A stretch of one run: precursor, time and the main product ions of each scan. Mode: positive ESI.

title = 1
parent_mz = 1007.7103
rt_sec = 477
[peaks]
184.0735: 14
813.6831: 100
1007.7068: 26
END

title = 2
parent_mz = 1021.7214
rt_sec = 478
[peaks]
184.0737: 11
823.6573: 1
826.6633: 2
827.6942: 100
1021.7274: 22
END

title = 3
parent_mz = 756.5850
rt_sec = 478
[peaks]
184.0742: 4
306.2789: 2
335.3364: 2
337.2753: 20
365.3047: 2
420.3234: 15
460.2886: 3
615.5606: 4
615.5817: 4
756.5795: 100
END

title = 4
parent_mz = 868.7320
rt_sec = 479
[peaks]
184.0736: 19
630.6155: 4
648.6218: 2
652.5953: 5
776.6002: 6
792.6743: 4
808.5929: 2
808.6982: 5
810.5980: 100
837.6705: 2
END

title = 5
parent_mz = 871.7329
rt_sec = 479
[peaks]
184.0734: 17
811.6656: 2
813.6097: 2
813.6852: 100
871.7277: 24
END

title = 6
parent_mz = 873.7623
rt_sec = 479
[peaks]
184.0725: 14
185.0770: 1
690.5796: 2
813.6805: 1
814.5783: 10
814.6892: 4
815.6940: 100
END

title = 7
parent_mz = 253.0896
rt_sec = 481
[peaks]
59.0630: 38
88.9371: 3
114.9530: 2
116.9684: 66
134.9790: 6
152.9888: 3
195.0358: 100
253.0904: 11
END

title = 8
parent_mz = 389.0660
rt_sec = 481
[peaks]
116.9682: 29
134.9784: 4
152.9896: 2
195.0364: 100
371.0534: 20
389.0655: 6
END

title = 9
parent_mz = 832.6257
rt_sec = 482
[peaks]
184.0730: 100
185.0789: 13
361.2757: 44
472.3589: 36
649.5198: 15
691.6045: 24
773.5007: 19
773.5339: 15
797.6703: 21
814.6171: 10
END

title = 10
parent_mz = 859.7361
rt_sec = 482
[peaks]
184.0735: 17
801.6835: 100
859.7337: 20
END

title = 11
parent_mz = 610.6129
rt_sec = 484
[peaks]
59.0636: 16
236.2341: 8
264.2636: 10
311.2501: 9
313.2757: 14
337.2717: 14
339.2827: 18
355.0644: 8
575.5050: 100
610.6124: 54
END

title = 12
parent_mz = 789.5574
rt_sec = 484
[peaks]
116.9685: 5
184.0737: 30
185.0761: 3
195.0366: 100
END

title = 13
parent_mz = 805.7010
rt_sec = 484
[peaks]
184.0748: 13
185.0777: 6
186.0772: 4
187.0805: 2
643.5191: 1
746.4694: 1
764.5873: 1
801.6594: 2
803.0625: 2
805.6949: 100
END

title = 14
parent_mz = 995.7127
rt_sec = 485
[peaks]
184.0733: 14
401.1951: 2
801.6834: 100
995.7102: 25
END

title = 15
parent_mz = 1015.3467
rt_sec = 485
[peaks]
313.2968: 1
715.7687: 7
717.5733: 54
717.6163: 11
717.6368: 2
718.0826: 100
718.5901: 23
801.6785: 19
821.6321: 3
1015.3340: 50
END

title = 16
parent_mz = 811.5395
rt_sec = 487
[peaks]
184.0732: 39
217.0172: 41
262.2546: 7
613.6083: 6
617.5090: 100
631.6180: 19
670.6218: 4
752.5872: 9
793.6722: 52
811.5287: 28
END

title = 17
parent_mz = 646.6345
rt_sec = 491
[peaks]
250.2539: 2
252.2696: 1
262.2531: 29
264.2693: 16
280.2650: 4
282.2795: 2
598.5942: 3
610.5905: 12
626.5894: 1
628.6021: 100
END

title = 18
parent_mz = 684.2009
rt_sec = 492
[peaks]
147.0641: 2
207.0328: 2
221.0858: 5
267.0013: 2
281.0479: 3
341.0185: 17
355.0696: 11
400.9851: 2
429.0897: 26
684.1996: 100
END

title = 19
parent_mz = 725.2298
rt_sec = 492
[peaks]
59.0632: 13
427.0160: 35
584.5171: 5
603.0201: 8
603.0425: 24
621.0369: 46
621.0643: 22
643.5234: 65
664.9962: 5
725.2287: 100
END

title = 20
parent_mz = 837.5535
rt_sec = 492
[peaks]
217.0180: 4
643.5233: 20
654.6152: 52
778.6088: 100
834.9995: 4
837.5646: 8
END

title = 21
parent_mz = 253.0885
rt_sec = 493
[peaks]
59.0639: 47
88.9376: 3
114.9537: 3
116.9692: 76
134.9793: 7
152.9897: 3
195.0375: 100
253.0923: 10
END

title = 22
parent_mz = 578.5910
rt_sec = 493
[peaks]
210.2578: 1
266.2576: 1
266.2831: 29
284.2972: 4
284.3147: 1
312.3227: 11
560.5726: 28
560.6120: 5
578.5901: 100
END

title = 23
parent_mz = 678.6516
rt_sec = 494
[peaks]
59.0640: 14
578.6014: 4
580.5104: 8
580.5308: 7
580.5488: 4
580.5665: 4
602.5754: 4
643.5259: 4
660.6214: 15
678.6464: 100
END

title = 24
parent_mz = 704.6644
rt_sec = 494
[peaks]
59.0633: 12
184.0751: 12
185.0766: 2
280.2595: 1
336.2223: 1
510.2425: 2
628.6082: 3
646.6096: 3
704.6619: 100
END

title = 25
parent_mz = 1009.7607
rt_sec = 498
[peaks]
184.0740: 13
815.6999: 100
END

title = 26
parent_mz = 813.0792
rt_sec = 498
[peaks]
184.0737: 100
264.2671: 9
278.2826: 8
632.6271: 24
778.5920: 10
788.6804: 7
794.6807: 38
795.6996: 6
809.5679: 6
810.6540: 12
END

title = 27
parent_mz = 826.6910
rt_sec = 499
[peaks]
184.0733: 30
632.6277: 2
654.6173: 16
655.6141: 2
767.6160: 1
768.5983: 1
778.6036: 33
779.6104: 4
815.7002: 100
816.7037: 11
END

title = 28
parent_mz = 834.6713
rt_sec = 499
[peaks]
184.0741: 3
361.2734: 11
474.3683: 11
614.6246: 3
632.6349: 4
693.6175: 9
776.6521: 6
805.1357: 4
805.6370: 1
834.6609: 100
END

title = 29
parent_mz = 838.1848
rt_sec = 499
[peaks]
614.6279: 2
632.6308: 2
654.6146: 67
655.6176: 44
778.6078: 100
779.6096: 90
834.9601: 2
835.9964: 2
838.1823: 16
END

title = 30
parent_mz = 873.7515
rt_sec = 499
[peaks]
184.0739: 17
797.6892: 1
815.6975: 100
873.7538: 13
END

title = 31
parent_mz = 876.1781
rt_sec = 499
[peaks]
184.0733: 83
778.6207: 11
779.6057: 10
816.6097: 10
816.6816: 8
817.7019: 100
837.6884: 31
838.6780: 24
846.1740: 32
876.1796: 61
END

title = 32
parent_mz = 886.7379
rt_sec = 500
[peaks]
184.0733: 11
253.0892: 5
692.6553: 2
787.5868: 1
815.6736: 1
827.6874: 2
828.6848: 100
837.6669: 1
838.6828: 2
876.6986: 1
END

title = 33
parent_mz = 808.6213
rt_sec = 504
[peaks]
184.0733: 3
350.3735: 1
361.2739: 16
363.3637: 1
448.3530: 15
484.2836: 2
625.5133: 2
667.6019: 8
749.5126: 2
808.6129: 100
END

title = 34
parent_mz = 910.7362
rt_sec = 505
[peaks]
184.0738: 8
432.3537: 2
492.3750: 12
850.6401: 3
852.6817: 100
END

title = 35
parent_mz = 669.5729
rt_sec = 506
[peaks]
59.0631: 14
195.0362: 2
339.8735: 1
427.0007: 1
441.9840: 1
634.4401: 1
639.3606: 1
651.6304: 2
652.3730: 1
669.5634: 100
END

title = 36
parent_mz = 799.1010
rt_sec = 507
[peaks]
184.0732: 3
217.0179: 60
393.0364: 4
411.0467: 100
587.0540: 9
605.0742: 29
781.0823: 1
782.5563: 1
799.1044: 18
END

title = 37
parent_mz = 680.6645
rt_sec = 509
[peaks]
59.0632: 20
264.2700: 3
495.2661: 4
551.3285: 5
604.6036: 6
607.3895: 6
662.6380: 2
663.4465: 19
678.4793: 2
680.6641: 100
END

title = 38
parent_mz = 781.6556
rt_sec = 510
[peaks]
321.2001: 4
404.3236: 5
405.3216: 6
598.4968: 5
619.5379: 6
630.5943: 4
721.5142: 11
721.5841: 71
722.4671: 8
781.6574: 100
END

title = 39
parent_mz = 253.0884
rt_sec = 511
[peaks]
59.0633: 45
88.9374: 3
114.9528: 3
116.9685: 75
134.9792: 6
152.9891: 3
195.0369: 100
253.0909: 10
END

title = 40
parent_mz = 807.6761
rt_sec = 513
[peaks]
59.0632: 5
184.0724: 7
430.3327: 1
431.3362: 2
645.5380: 2
745.5423: 3
747.4975: 1
747.5961: 13
748.5369: 1
807.6744: 100
END

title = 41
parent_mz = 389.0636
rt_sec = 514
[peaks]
116.9685: 29
134.9788: 5
152.9886: 2
195.0366: 100
329.0079: 1
371.0536: 20
389.0640: 7
END

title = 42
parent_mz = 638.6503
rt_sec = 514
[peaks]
59.0636: 27
268.2924: 8
339.2881: 100
341.3125: 10
509.1907: 11
603.5325: 96
603.5596: 37
620.6180: 37
621.2986: 20
621.3262: 14
END

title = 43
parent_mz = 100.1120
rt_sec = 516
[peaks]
53.0082: 1
53.0434: 3
54.9901: 1
55.0574: 100
83.0875: 77
100.1141: 65
END

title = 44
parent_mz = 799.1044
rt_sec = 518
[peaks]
59.0628: 8
217.0179: 59
393.0330: 3
409.7390: 1
411.0472: 100
587.0593: 7
605.0741: 36
781.0760: 3
781.1073: 1
799.0979: 20
END

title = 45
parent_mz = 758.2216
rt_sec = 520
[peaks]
147.0651: 2
184.0734: 9
221.0838: 3
281.0504: 15
341.0155: 8
355.0702: 5
415.0353: 5
429.0877: 9
503.1050: 13
758.2175: 100
END

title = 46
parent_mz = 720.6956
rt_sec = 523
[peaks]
59.0628: 10
184.0704: 2
278.2810: 2
369.3568: 1
579.5309: 20
579.5677: 1
605.5550: 2
633.6437: 1
644.6360: 4
720.6934: 100
END

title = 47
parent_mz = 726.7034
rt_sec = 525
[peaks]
59.0633: 10
165.0910: 6
472.4134: 4
583.4483: 4
621.6174: 8
658.6080: 4
667.4522: 5
668.6592: 4
709.5955: 5
726.7042: 100
END

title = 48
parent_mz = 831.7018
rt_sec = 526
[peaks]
116.9693: 1
184.0739: 12
185.0767: 2
195.0363: 19
196.0392: 3
619.6221: 1
771.5371: 1
771.5873: 1
831.7027: 100
END

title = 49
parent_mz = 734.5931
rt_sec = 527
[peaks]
184.0753: 91
418.3312: 100
432.3636: 41
436.3332: 23
478.3677: 33
601.5124: 23
609.2642: 30
626.5652: 17
656.5281: 14
674.6017: 14
END

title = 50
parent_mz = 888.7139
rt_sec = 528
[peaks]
184.0748: 11
195.0358: 37
253.0882: 100
829.5820: 18
830.6663: 30
830.6852: 20
830.7175: 11
852.5830: 17
853.7014: 28
853.7366: 26
END

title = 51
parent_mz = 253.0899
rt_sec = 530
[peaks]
59.0634: 42
88.9381: 3
114.9525: 3
116.9688: 72
134.9786: 7
152.9895: 3
195.0365: 100
253.0884: 12
END

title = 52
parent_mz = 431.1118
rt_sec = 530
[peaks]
116.9686: 16
134.9791: 4
195.0357: 68
237.0826: 100
431.1155: 8
END

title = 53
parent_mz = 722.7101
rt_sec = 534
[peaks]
59.0629: 6
327.0750: 3
369.3502: 10
451.2139: 2
453.2238: 3
579.3544: 9
581.5480: 2
607.5640: 19
705.5009: 100
722.7091: 44
END

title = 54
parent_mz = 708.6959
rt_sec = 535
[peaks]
59.0631: 19
264.2685: 2
409.3310: 2
411.3467: 7
463.3769: 2
491.4094: 6
519.4401: 4
547.4760: 2
632.6319: 7
708.6958: 100
END

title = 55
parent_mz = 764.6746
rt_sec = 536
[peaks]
100.1137: 6
184.0723: 4
311.3135: 3
447.3209: 3
448.3303: 5
575.5148: 3
579.5331: 100
623.5088: 3
665.6698: 5
764.6708: 57
END

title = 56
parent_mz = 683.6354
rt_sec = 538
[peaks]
265.2486: 33
383.3066: 44
384.3150: 100
386.3420: 31
410.3356: 36
550.4950: 50
578.5178: 65
638.6471: 31
665.6522: 40
665.6872: 56
END

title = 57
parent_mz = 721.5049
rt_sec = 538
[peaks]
59.0633: 45
337.2700: 8
451.2192: 54
580.5348: 80
580.5590: 47
608.6367: 10
616.6281: 12
617.9107: 14
634.6459: 100
719.1653: 11
END

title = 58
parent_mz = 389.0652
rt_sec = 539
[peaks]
116.9687: 28
134.9787: 4
152.9901: 2
195.0364: 100
329.0057: 1
371.0541: 24
389.0663: 8
END

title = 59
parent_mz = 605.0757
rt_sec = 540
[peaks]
217.0177: 100
393.0331: 2
411.0469: 82
429.0330: 2
605.0739: 11
END

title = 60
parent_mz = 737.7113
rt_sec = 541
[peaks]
264.2699: 23
282.2820: 4
579.5336: 7
614.6227: 8
632.6293: 100
638.6432: 5
650.6426: 23
702.5815: 7
720.5183: 4
737.7039: 12
END

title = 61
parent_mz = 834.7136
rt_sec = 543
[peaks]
184.0730: 8
355.0687: 6
535.4377: 9
537.4503: 15
547.4709: 13
549.4854: 8
561.4497: 7
563.4654: 7
589.4847: 12
834.7049: 100
END

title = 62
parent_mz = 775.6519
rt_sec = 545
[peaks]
59.0640: 12
184.0741: 4
445.1948: 8
658.6401: 7
658.6608: 7
676.6964: 4
715.4490: 31
715.4878: 4
715.5197: 4
775.6480: 100
END

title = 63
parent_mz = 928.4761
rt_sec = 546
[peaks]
59.0634: 3
734.5989: 1
831.5439: 1
843.4050: 2
863.5824: 1
870.4225: 6
870.4589: 2
893.6091: 1
901.4666: 13
928.4735: 100
END

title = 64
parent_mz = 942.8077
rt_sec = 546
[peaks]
184.0721: 5
279.0946: 3
429.3776: 2
445.3705: 4
748.6319: 3
838.5338: 2
882.5961: 2
884.7697: 3
899.7222: 2
942.8004: 100
END

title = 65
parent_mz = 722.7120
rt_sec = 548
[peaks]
59.0625: 13
369.3513: 9
425.3572: 3
449.3602: 1
575.4982: 2
607.5604: 3
623.6564: 2
646.6422: 4
705.4971: 2
722.7089: 100
END

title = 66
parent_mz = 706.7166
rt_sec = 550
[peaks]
59.0630: 10
339.2928: 6
367.3370: 7
369.3505: 41
385.3428: 8
407.3545: 6
671.5894: 18
689.5785: 4
689.7113: 7
706.7191: 100
END

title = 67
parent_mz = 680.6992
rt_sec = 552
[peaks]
59.0635: 8
367.3445: 4
369.3535: 15
439.2004: 7
495.2669: 20
551.3277: 21
607.3914: 31
662.6736: 7
663.4481: 100
680.6967: 56
END

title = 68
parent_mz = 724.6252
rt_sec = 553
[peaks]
59.0633: 32
361.2688: 6
369.3686: 5
451.3316: 4
664.4846: 5
666.7075: 6
689.6175: 15
707.6414: 4
722.3741: 7
724.6324: 100
END

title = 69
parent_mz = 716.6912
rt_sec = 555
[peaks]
59.0629: 31
356.9829: 1
438.3671: 1
460.3566: 1
575.5030: 1
609.2570: 1
699.5894: 1
699.6190: 1
714.4039: 1
716.6871: 100
END

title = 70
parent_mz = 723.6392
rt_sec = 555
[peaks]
59.0625: 9
335.2243: 3
339.2855: 3
449.3602: 4
522.4714: 4
564.4933: 6
608.5704: 5
665.6526: 5
681.6242: 5
723.6334: 100
END

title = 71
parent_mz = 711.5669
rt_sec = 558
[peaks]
411.3439: 74
412.3503: 100
437.3617: 58
438.3627: 89
465.3904: 19
466.3945: 35
494.4276: 19
550.4957: 23
577.5143: 20
578.5198: 88
END

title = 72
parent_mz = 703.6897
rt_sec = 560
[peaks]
184.0746: 35
195.0362: 3
343.2520: 4
369.3468: 3
461.3544: 2
509.3405: 3
615.4570: 2
685.5309: 7
701.3546: 3
703.6926: 100
END

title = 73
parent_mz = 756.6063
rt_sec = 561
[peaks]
100.1130: 1
184.0772: 1
337.2444: 20
355.2561: 3
360.3472: 1
397.2944: 2
434.3187: 1
696.5833: 31
754.1895: 1
756.6073: 100
END

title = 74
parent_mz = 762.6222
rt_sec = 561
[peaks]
463.3758: 23
465.3945: 77
491.4062: 37
517.4230: 14
519.4391: 24
545.4595: 32
547.4720: 17
573.4896: 35
601.5152: 26
680.6236: 100
END

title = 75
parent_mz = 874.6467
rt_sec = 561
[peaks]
195.0365: 3
217.0187: 55
575.5031: 7
577.5152: 7
601.5200: 6
603.5337: 2
680.6214: 98
857.7242: 2
857.7714: 2
874.6508: 100
END

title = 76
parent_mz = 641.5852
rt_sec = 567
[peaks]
116.9676: 17
195.0345: 71
253.0873: 20
369.3513: 100
371.0485: 82
372.0550: 9
389.0771: 17
390.0660: 17
565.0477: 14
565.0812: 33
END

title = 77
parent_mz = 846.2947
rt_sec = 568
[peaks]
207.0340: 7
221.0824: 16
281.0546: 7
295.1044: 16
369.1259: 16
575.5162: 4
661.6309: 7
788.5944: 3
829.2657: 3
846.2919: 100
END

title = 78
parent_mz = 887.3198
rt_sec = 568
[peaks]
59.0621: 19
575.4966: 21
575.5182: 18
576.5223: 10
782.7368: 20
782.7744: 17
827.4848: 11
870.6729: 13
870.7394: 23
887.3076: 100
END

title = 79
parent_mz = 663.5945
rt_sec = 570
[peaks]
147.1171: 3
161.1330: 3
175.1474: 2
243.2100: 3
259.2471: 3
277.2168: 13
295.2255: 32
369.3518: 100
495.2614: 2
607.3967: 3
END

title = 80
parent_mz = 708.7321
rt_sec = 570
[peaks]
59.0624: 11
367.3313: 3
369.3576: 17
593.6006: 2
650.6512: 2
673.5580: 4
673.5986: 5
673.6329: 5
691.5956: 5
708.7291: 100
END

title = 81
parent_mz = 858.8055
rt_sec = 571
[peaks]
195.0367: 2
547.4714: 100
549.4869: 66
573.4832: 3
575.5031: 16
585.4468: 2
599.5016: 2
613.4780: 2
823.6772: 2
841.6855: 32
END

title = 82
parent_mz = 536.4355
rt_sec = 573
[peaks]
119.0847: 9
145.0972: 13
209.1292: 9
269.2291: 11
281.0438: 17
375.2958: 10
444.3545: 12
444.3765: 20
467.3645: 10
536.4374: 100
END

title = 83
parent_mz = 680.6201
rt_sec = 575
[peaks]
277.2196: 1
295.2266: 2
369.3517: 8
495.2685: 10
551.3297: 11
607.3895: 16
663.4526: 49
663.5433: 1
678.4475: 2
680.6190: 100
END

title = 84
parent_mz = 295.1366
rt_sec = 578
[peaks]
59.0633: 2
88.9391: 2
114.9519: 1
116.9682: 58
134.9790: 6
152.9865: 2
195.0361: 100
196.0407: 3
237.0835: 98
295.1406: 4
END

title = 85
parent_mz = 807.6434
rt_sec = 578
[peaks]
59.0625: 100
60.0666: 14
184.0754: 47
577.5159: 13
578.5194: 29
722.4858: 14
748.5814: 16
790.7301: 28
790.8007: 22
805.1436: 32
END

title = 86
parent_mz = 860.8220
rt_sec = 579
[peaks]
88.0757: 12
195.0352: 6
547.4685: 21
549.4857: 7
563.4738: 6
573.4865: 100
575.5007: 34
599.4998: 10
601.5161: 97
843.7130: 14
END

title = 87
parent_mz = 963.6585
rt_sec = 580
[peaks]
59.0611: 2
217.0170: 6
432.3217: 3
546.4894: 2
651.5309: 2
769.6261: 100
820.6550: 4
946.7151: 2
960.6685: 2
963.6602: 26
END

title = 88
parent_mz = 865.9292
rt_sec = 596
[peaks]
548.4695: 32
550.4991: 30
552.5009: 59
553.5076: 79
554.5155: 63
576.5089: 32
577.5113: 65
578.5174: 100
579.5289: 38
848.7334: 53
END

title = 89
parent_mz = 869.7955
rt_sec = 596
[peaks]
547.4701: 48
548.4746: 76
572.4730: 61
573.4858: 38
574.4886: 72
575.5012: 42
576.5050: 78
596.4739: 59
598.4891: 40
852.7124: 100
END

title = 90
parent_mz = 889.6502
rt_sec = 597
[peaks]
88.0771: 12
575.5014: 30
576.5053: 62
577.5157: 13
578.5179: 27
601.5150: 49
602.5227: 100
603.5324: 13
604.5385: 28
872.7361: 19
END

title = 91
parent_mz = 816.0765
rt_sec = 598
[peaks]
184.0737: 100
516.4990: 26
516.5256: 23
518.5363: 12
577.5084: 32
599.5264: 13
603.0228: 18
604.0405: 19
622.0480: 25
798.7662: 36
END

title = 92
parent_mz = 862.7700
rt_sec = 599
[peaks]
239.2364: 1
313.2737: 2
549.4866: 5
549.7371: 1
551.5012: 100
575.5007: 8
577.5155: 7
589.4791: 6
845.7180: 17
END

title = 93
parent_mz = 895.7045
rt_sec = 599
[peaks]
573.4874: 50
574.4910: 85
596.4754: 29
597.4866: 45
598.4904: 84
599.5021: 39
600.5062: 74
602.5209: 29
624.5060: 34
878.7295: 100
END

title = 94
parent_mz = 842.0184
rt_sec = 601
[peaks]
521.4486: 63
523.4592: 61
547.4760: 38
575.4770: 39
575.5060: 54
577.4965: 40
577.5250: 30
603.5330: 100
824.7496: 38
825.7127: 27
END

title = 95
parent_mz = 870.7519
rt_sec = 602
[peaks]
263.2372: 11
571.4690: 39
573.4824: 100
575.4977: 40
597.4852: 14
599.4976: 89
601.5115: 12
835.7123: 15
853.7198: 79
870.7452: 66
END

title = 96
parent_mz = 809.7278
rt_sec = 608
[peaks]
59.0634: 6
495.4368: 8
509.4489: 2
510.4550: 2
521.4512: 10
523.4720: 6
527.4642: 2
549.4861: 12
577.5099: 6
809.7263: 100
END

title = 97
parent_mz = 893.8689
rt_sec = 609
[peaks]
576.4932: 18
577.5097: 48
578.5034: 25
578.5287: 28
579.5208: 34
604.5343: 19
605.5352: 38
606.5399: 68
825.6883: 25
876.7230: 100
END

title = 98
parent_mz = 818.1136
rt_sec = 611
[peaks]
518.5297: 100
520.5602: 32
521.4650: 38
538.5707: 35
545.4644: 31
573.4886: 55
575.5043: 50
601.5216: 36
800.7759: 32
800.7976: 61
END

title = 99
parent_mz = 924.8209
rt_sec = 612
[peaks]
576.5049: 45
577.5084: 42
602.5212: 32
603.5241: 32
625.5110: 32
626.5211: 49
627.5262: 59
650.5204: 35
651.5250: 49
907.7648: 100
END

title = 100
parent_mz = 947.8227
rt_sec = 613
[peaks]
339.2890: 13
600.5051: 16
601.5162: 63
602.5201: 100
625.5161: 46
626.5205: 88
647.5014: 15
648.5030: 36
650.5194: 28
930.7568: 60
END

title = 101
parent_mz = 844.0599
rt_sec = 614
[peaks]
250.2498: 79
544.5560: 71
546.5527: 62
547.4718: 100
561.5613: 36
571.4572: 70
577.5225: 59
599.5030: 91
608.6629: 37
827.6816: 65
END

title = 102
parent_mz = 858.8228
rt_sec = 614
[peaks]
537.4823: 100
559.4673: 45
561.4833: 60
563.4990: 56
585.4903: 39
599.5007: 51
601.5154: 63
603.5343: 33
840.8130: 68
841.7172: 42
END

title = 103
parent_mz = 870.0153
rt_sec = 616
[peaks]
509.4651: 57
523.4700: 76
535.4819: 83
537.4904: 53
549.4772: 83
563.5023: 100
597.4684: 63
598.4846: 77
599.5068: 92
852.6953: 92
END

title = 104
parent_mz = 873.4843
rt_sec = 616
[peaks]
573.4847: 46
574.4882: 46
575.4980: 100
576.5013: 80
578.5186: 30
599.4988: 83
600.5024: 74
601.5165: 34
602.5179: 40
856.7401: 73
END

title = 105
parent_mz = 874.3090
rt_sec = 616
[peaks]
574.4889: 37
575.4989: 69
576.5023: 100
577.5075: 47
599.5002: 39
600.5032: 85
601.5089: 41
602.5192: 26
856.7427: 33
857.7454: 27
END

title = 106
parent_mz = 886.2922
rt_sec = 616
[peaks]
564.5019: 18
575.5041: 18
576.5074: 26
577.5076: 21
581.8312: 69
600.5056: 21
601.5125: 13
613.8935: 39
867.8283: 26
886.2888: 100
END

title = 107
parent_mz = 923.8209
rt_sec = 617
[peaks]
575.5013: 40
576.5053: 64
601.5175: 59
602.5204: 100
604.5356: 34
624.5046: 46
625.5163: 27
626.5216: 52
650.5197: 37
906.7578: 81
END

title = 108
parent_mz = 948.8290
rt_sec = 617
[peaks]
575.5016: 49
599.4996: 14
601.5176: 79
625.5170: 24
627.5330: 29
649.5176: 62
651.5321: 75
653.5456: 13
675.5330: 40
931.7739: 100
END

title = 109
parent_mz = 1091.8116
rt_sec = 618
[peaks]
116.9697: 2
195.0368: 18
237.0836: 100
877.7131: 2
903.6965: 2
903.7626: 2
904.7568: 2
927.7342: 3
1074.7148: 3
1091.8253: 12
END

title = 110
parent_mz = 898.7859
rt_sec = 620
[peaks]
339.2896: 13
575.5000: 39
599.4977: 99
601.5126: 96
603.5281: 61
625.5150: 42
627.5324: 12
863.7453: 23
881.7515: 100
898.7763: 71
END

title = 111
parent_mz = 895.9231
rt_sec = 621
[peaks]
521.4579: 15
523.4677: 77
549.4845: 94
551.5002: 65
577.5129: 100
578.5145: 30
579.5313: 24
580.5291: 19
598.5958: 20
827.7058: 18
END

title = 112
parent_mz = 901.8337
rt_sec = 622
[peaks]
578.5147: 29
600.5052: 41
601.5087: 79
602.5157: 89
603.5245: 67
604.5310: 71
605.5373: 38
606.5408: 30
627.5222: 28
884.7658: 100
END

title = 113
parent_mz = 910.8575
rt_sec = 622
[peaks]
563.5016: 51
565.5212: 24
589.5169: 100
611.5018: 27
613.5156: 22
623.5040: 31
630.6161: 25
828.7072: 52
892.8430: 62
893.7497: 51
END

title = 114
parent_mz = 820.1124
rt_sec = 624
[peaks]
520.5415: 34
521.4557: 48
523.4658: 42
523.4860: 27
547.4521: 28
547.4800: 32
549.4860: 38
575.5067: 76
603.5420: 25
802.7988: 100
END

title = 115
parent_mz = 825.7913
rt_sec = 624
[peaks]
524.4733: 48
525.4772: 78
526.4813: 51
550.4899: 51
551.4935: 100
552.4972: 84
553.5061: 18
578.5186: 33
579.5245: 59
580.5276: 56
END

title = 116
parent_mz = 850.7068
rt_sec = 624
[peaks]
549.4856: 41
550.4883: 87
551.4915: 90
552.5039: 41
553.5078: 41
575.5005: 40
576.5035: 91
577.5065: 100
578.5195: 52
579.5220: 56
END

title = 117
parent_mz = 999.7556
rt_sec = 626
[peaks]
116.9693: 4
142.1293: 5
195.0368: 100
601.5193: 4
853.7335: 6
879.7441: 4
939.7182: 6
939.7510: 11
939.8074: 6
999.7621: 79
END

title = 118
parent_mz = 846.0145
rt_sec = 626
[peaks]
546.4622: 44
546.5613: 100
547.4515: 42
548.4683: 66
548.5692: 77
563.4979: 44
573.5146: 53
600.5062: 83
602.5071: 46
828.8291: 62
END

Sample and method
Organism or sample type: Homo sapiens
Study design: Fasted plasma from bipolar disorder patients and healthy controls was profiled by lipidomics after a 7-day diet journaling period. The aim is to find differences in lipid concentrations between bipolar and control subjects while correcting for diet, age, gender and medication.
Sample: method: positive mode QTOF; clinical group: bipolar disorder (type I); material: fasted plasma
Title: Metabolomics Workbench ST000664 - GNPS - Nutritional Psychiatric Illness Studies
